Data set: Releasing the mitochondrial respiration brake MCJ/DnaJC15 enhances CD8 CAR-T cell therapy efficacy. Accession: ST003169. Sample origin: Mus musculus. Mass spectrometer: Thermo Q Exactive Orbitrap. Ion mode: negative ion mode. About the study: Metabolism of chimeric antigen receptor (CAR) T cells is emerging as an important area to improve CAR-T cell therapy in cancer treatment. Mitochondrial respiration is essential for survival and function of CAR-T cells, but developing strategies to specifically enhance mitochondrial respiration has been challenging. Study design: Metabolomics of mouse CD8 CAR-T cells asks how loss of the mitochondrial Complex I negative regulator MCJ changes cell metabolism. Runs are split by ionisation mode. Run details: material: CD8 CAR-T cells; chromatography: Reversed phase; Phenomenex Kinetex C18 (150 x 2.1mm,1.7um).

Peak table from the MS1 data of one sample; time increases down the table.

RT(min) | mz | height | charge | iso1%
2.58 | 821.517 | 6.1e4 | - | -
2.58 | 301.129 | 5.8e4 | - | -
2.58 | 341.167 | 5.6e4 | - | -
2.58 | 397.333 | 5.5e4 | - | -
2.58 | 80.975 | 5.4e4 | - | -
2.59 | 543.482 | 4.6e5 | 1 | 46
2.59 | 687.578 | 1.3e5 | 1 | 40
2.59 | 285.244 | 1.2e5 | - | -
2.59 | 515.282 | 1.1e5 | - | -
2.59 | 568.352 | 8.1e4 | - | -
2.59 | 241.574 | 7.4e4 | - | -
2.59 | 757.657 | 7.0e4 | - | -
2.59 | 119.947 | 6.9e4 | - | -
2.59 | 167.035 | 5.8e4 | - | -
2.59 | 145.965 | 5.6e4 | - | -
2.59 | 305.203 | 5.3e4 | - | -
2.59 | 369.268 | 8.9e4 | - | -
2.59 | 419.320 | 8.1e4 | - | -
2.59 | 585.360 | 7.4e4 | - | -
2.59 | 169.051 | 6.9e4 | - | -
2.59 | 228.990 | 5.5e4 | - | -
2.60 | 119.035 | 6.7e4 | - | -
2.60 | 758.660 | 6.6e4 | - | -
2.60 | 729.626 | 6.4e4 | - | -
2.60 | 339.290 | 4.4e5 | 1 | 20
2.60 | 389.288 | 1.6e5 | 1 | 37
2.60 | 375.278 | 1.5e5 | - | -
2.60 | 365.250 | 9.3e4 | - | -
2.60 | 207.012 | 8.5e4 | - | -
2.60 | 551.377 | 5.9e4 | - | -
2.60 | 890.540 | 9.3e4 | - | -
2.60 | 273.098 | 7.3e4 | - | -
2.60 | 146.966 | 6.8e4 | - | -
2.60 | 747.518 | 6.2e4 | - | -
2.60 | 337.205 | 5.2e4 | - | -
2.61 | 183.103 | 8.5e4 | - | -
2.61 | 389.340 | 7.3e4 | - | -
2.61 | 442.266 | 7.2e4 | - | -
2.61 | 79.957 | 5.2e4 | - | -
2.61 | 187.061 | 1.6e5 | - | -
2.61 | 110.036 | 6.6e4 | - | -
2.61 | 255.124 | 6.4e4 | - | -
2.62 | 133.992 | 1.3e5 | - | -
2.62 | 187.134 | 6.3e4 | - | -
2.62 | 421.299 | 8.6e4 | - | -
2.62 | 229.108 | 8.0e4 | - | -
2.62 | 229.145 | 7.4e4 | - | -
2.62 | 151.040 | 7.2e4 | - | -
2.62 | 618.485 | 7.0e4 | - | -
2.62 | 111.045 | 6.2e4 | - | -
2.62 | 433.336 | 5.8e4 | - | -
2.63 | 613.560 | 5.0e5 | - | -
2.63 | 97.328 | 2.6e5 | - | -
2.63 | 383.317 | 1.5e5 | - | -
2.63 | 516.391 | 1.3e5 | - | -
2.63 | 179.035 | 1.3e5 | - | -
2.63 | 451.325 | 9.3e4 | - | -
2.63 | 269.249 | 8.8e4 | - | -
2.63 | 231.087 | 8.2e4 | - | -
2.63 | 245.103 | 8.2e4 | - | -
2.63 | 93.824 | 8.0e4 | - | -
2.63 | 669.299 | 6.7e4 | - | -
2.63 | 112.999 | 6.1e4 | - | -
2.63 | 311.259 | 5.4e4 | - | -
2.63 | 595.370 | 5.3e4 | - | -
2.63 | 535.413 | 2.6e5 | - | -
2.63 | 207.106 | 1.0e5 | - | -
2.63 | 249.078 | 1.0e5 | - | -
2.63 | 79.030 | 9.0e4 | - | -
2.63 | 215.129 | 6.4e4 | - | -
2.63 | 276.054 | 5.9e4 | - | -
2.63 | 248.973 | 5.5e4 | - | -
2.64 | 213.015 | 9.1e4 | - | -
2.64 | 124.007 | 8.0e4 | - | -
2.64 | 86.000 | 7.8e4 | - | -
2.64 | 113.061 | 6.4e4 | - | -
2.64 | 569.497 | 1.8e5 | - | -
2.64 | 137.024 | 9.7e4 | - | -
2.64 | 341.196 | 9.1e4 | - | -
2.64 | 259.119 | 7.5e4 | - | -
2.64 | 757.657 | 6.8e4 | - | -
2.64 | 283.228 | 6.4e4 | - | -
2.64 | 129.092 | 6.2e4 | - | -
2.64 | 821.647 | 5.9e4 | - | -
2.65 | 586.532 | 1.9e5 | - | -
2.65 | 157.051 | 1.1e5 | - | -
2.65 | 431.320 | 1.1e5 | - | -
2.65 | 97.981 | 9.0e4 | - | -
2.65 | 279.164 | 9.0e4 | - | -
2.65 | 487.419 | 8.4e4 | - | -
2.65 | 249.153 | 8.4e4 | - | -
2.65 | 239.129 | 7.5e4 | - | -
2.65 | 792.532 | 6.2e4 | - | -
2.65 | 153.092 | 6.1e4 | - | -
2.65 | 321.174 | 6.1e4 | - | -
2.65 | 426.188 | 9.1e4 | - | -
2.65 | 95.976 | 7.2e4 | - | -
2.65 | 509.349 | 5.5e4 | - | -
2.65 | 137.987 | 5.2e4 | - | -
2.66 | 375.306 | 1.5e5 | - | -
2.66 | 145.087 | 8.1e4 | - | -
2.66 | 570.500 | 7.7e4 | - | -
2.66 | 213.150 | 7.3e4 | - | -
2.66 | 654.461 | 6.6e4 | - | -
2.66 | 281.139 | 6.4e4 | - | -
2.66 | 261.134 | 6.3e4 | - | -
2.66 | 724.528 | 5.9e4 | - | -
2.66 | 419.338 | 5.7e4 | - | -
2.66 | 240.081 | 5.5e4 | - | -
2.66 | 473.385 | 6.0e5 | 1 | 34
2.66 | 593.373 | 5.4e5 | - | -
2.66 | 241.217 | 3.9e5 | 1 | 22
2.66 | 239.202 | 2.9e5 | - | -
2.66 | 97.328 | 2.5e5 | - | -
2.66 | 571.513 | 1.6e5 | 1 | 44
2.66 | 173.082 | 1.4e5 | - | -
2.66 | 742.539 | 9.3e4 | - | -
2.66 | 785.670 | 8.5e4 | 1 | 64
2.66 | 655.458 | 6.5e4 | - | -
2.66 | 417.322 | 5.6e4 | - | -
2.67 | 375.310 | 1.9e5 | - | -
2.67 | 101.024 | 1.9e5 | - | -
2.67 | 390.329 | 1.2e5 | - | -
2.67 | 294.135 | 1.1e5 | - | -
2.67 | 93.824 | 8.0e4 | - | -
2.67 | 679.547 | 7.8e4 | - | -
2.67 | 300.263 | 7.1e4 | - | -
2.67 | 659.529 | 6.4e4 | - | -
2.67 | 164.035 | 6.4e4 | - | -
2.67 | 83.014 | 6.0e4 | - | -
2.67 | 804.576 | 5.4e4 | - | -
2.67 | 159.103 | 5.1e4 | - | -
2.67 | 199.090 | 7.7e4 | - | -
2.67 | 461.349 | 6.0e4 | - | -
2.67 | 231.087 | 5.7e4 | - | -
2.68 | 99.045 | 7.0e4 | - | -
2.68 | 804.518 | 5.7e4 | - | -
2.68 | 395.239 | 5.7e4 | - | -
2.68 | 213.113 | 5.7e4 | - | -
2.68 | 115.004 | 1.4e5 | - | -
2.68 | 420.153 | 7.2e4 | - | -
2.68 | 143.991 | 6.8e4 | - | -
2.69 | 389.288 | 1.6e5 | - | -
2.69 | 255.088 | 1.5e5 | - | -
2.69 | 75.009 | 9.1e4 | - | -
2.69 | 538.387 | 7.9e4 | - | -
2.69 | 466.310 | 5.5e4 | - | -
2.69 | 341.270 | 1.8e5 | - | -
2.69 | 547.422 | 6.7e4 | - | -
2.69 | 371.138 | 6.6e4 | - | -
2.69 | 512.290 | 6.5e4 | - | -
2.69 | 139.040 | 5.7e4 | - | -
2.69 | 207.106 | 9.3e4 | - | -
2.69 | 325.079 | 8.4e4 | - | -
2.69 | 111.045 | 6.6e4 | - | -
2.69 | 137.036 | 5.9e4 | - | -
2.69 | 199.061 | 5.7e4 | - | -
2.69 | 417.322 | 5.7e4 | - | -
2.70 | 365.249 | 1.2e5 | - | -
2.70 | 389.341 | 1.1e5 | - | -
2.70 | 698.513 | 8.3e4 | - | -
2.70 | 175.080 | 6.5e4 | - | -
2.70 | 124.007 | 6.3e4 | - | -
2.70 | 844.607 | 6.3e4 | - | -
2.70 | 405.286 | 6.2e4 | - | -
2.70 | 817.579 | 6.2e4 | - | -
2.70 | 87.009 | 4.6e5 | - | -
2.70 | 399.097 | 1.0e5 | - | -
2.70 | 393.312 | 7.7e4 | - | -
2.70 | 146.966 | 7.2e4 | - | -
2.70 | 158.082 | 6.7e4 | - | -
2.70 | 167.071 | 5.3e4 | - | -
2.71 | 79.030 | 9.2e4 | - | -
2.71 | 905.559 | 7.2e4 | - | -
2.71 | 217.072 | 7.1e4 | - | -
2.71 | 97.066 | 6.6e4 | - | -
2.71 | 383.175 | 6.6e4 | - | -
2.71 | 149.061 | 6.4e4 | - | -
2.71 | 594.376 | 2.1e5 | - | -
2.71 | 100.946 | 1.6e5 | - | -
2.71 | 117.056 | 1.2e5 | - | -
2.71 | 365.280 | 9.0e4 | - | -
2.71 | 342.173 | 7.7e4 | - | -
2.71 | 638.368 | 6.6e4 | - | -
2.71 | 627.539 | 6.0e4 | - | -
2.71 | 80.975 | 5.5e4 | - | -
2.71 | 94.925 | 5.2e4 | - | -
2.72 | 83.025 | 3.6e5 | - | -
2.72 | 180.034 | 3.3e5 | - | -
2.72 | 185.075 | 1.9e5 | - | -
2.72 | 375.278 | 1.6e5 | - | -
2.72 | 278.188 | 1.4e5 | - | -
2.72 | 536.406 | 1.0e5 | - | -
2.72 | 213.186 | 9.1e4 | - | -
2.72 | 751.547 | 8.7e4 | - | -
2.72 | 305.176 | 7.8e4 | - | -
2.72 | 273.134 | 7.3e4 | - | -
2.72 | 729.625 | 7.0e4 | - | -
2.72 | 217.108 | 6.8e4 | - | -
2.72 | 116.035 | 6.7e4 | - | -
